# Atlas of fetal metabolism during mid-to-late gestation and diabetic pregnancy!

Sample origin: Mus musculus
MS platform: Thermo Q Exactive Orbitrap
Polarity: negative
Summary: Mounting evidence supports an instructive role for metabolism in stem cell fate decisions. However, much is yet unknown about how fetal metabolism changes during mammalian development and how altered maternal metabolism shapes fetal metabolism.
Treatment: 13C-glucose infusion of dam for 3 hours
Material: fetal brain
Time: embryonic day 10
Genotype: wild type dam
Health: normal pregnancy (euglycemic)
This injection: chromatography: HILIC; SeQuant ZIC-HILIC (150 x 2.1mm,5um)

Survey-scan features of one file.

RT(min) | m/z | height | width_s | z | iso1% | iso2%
2.71 | 152.0335 | 4.9e4 | 75 | - | - | -
2.71 | 143.0331 | 4.7e4 | 85 | - | - | -
2.71 | 127.0495 | 3.7e4 | 38 | - | - | -
2.71 | 188.9376 | 3.7e4 | 75 | - | - | -
2.71 | 421.1661 | 1.8e4 | 41 | - | - | -
2.76 | 122.0337 | 1.9e5 | 13 | - | - | -
2.76 | 250.0351 | 1.0e5 | 149 | - | - | -
2.76 | 177.0209 | 9.8e4 | 34 | - | - | -
2.76 | 161.0801 | 4.3e4 | 65 | - | - | -
2.76 | 141.0902 | 4.0e4 | 38 | - | - | -
2.76 | 122.0406 | 3.6e4 | 22 | - | - | -
2.76 | 290.0276 | 2.9e4 | 60 | - | - | -
2.76 | 167.0458 | 2.7e4 | 50 | - | - | -
2.76 | 180.0319 | 2.6e4 | 16 | - | - | -
2.76 | 195.0416 | 2.2e4 | 28 | - | - | -
2.81 | 137.0337 | 6.8e4 | 56 | - | - | -
2.81 | 432.1779 | 2.9e4 | 41 | - | - | -
2.81 | 810.5241 | 2.9e4 | 31 | - | - | -
2.81 | 283.0810 | 2.4e4 | 56 | - | - | -
2.81 | 767.5263 | 2.3e4 | 53 | - | - | -
2.81 | 229.1067 | 2.1e4 | 25 | - | - | -
2.86 | 85.0278 | 2.3e5 | 50 | - | - | -
2.86 | 218.9991 | 1.8e5 | 41 | - | - | -
2.86 | 199.0593 | 1.4e5 | 16 | - | - | -
2.86 | 192.0317 | 1.3e5 | 44 | - | - | -
2.86 | 155.0695 | 1.3e5 | 19 | - | - | -
2.86 | 153.9797 | 1.1e5 | 37 | - | - | -
2.86 | 171.0644 | 1.1e5 | 41 | - | - | -
2.86 | 136.0135 | 9.3e4 | 25 | - | - | -
2.86 | 154.0616 | 7.8e4 | 13 | - | - | -
2.86 | 168.0646 | 6.4e4 | 44 | - | - | -
2.86 | 217.1176 | 5.0e4 | 50 | - | - | -
2.86 | 121.0556 | 4.4e4 | 12 | - | - | -
2.86 | 151.0052 | 4.0e4 | 22 | - | - | -
2.86 | 162.0290 | 3.8e4 | 44 | - | - | -
2.86 | 112.0384 | 3.7e4 | 94 | - | - | -
2.86 | 187.1068 | 3.2e4 | 66 | - | - | -
2.86 | 114.0668 | 3.0e4 | 41 | - | - | -
2.86 | 243.1335 | 2.9e4 | 69 | - | - | -
2.86 | 261.0535 | 2.9e4 | 38 | - | - | -
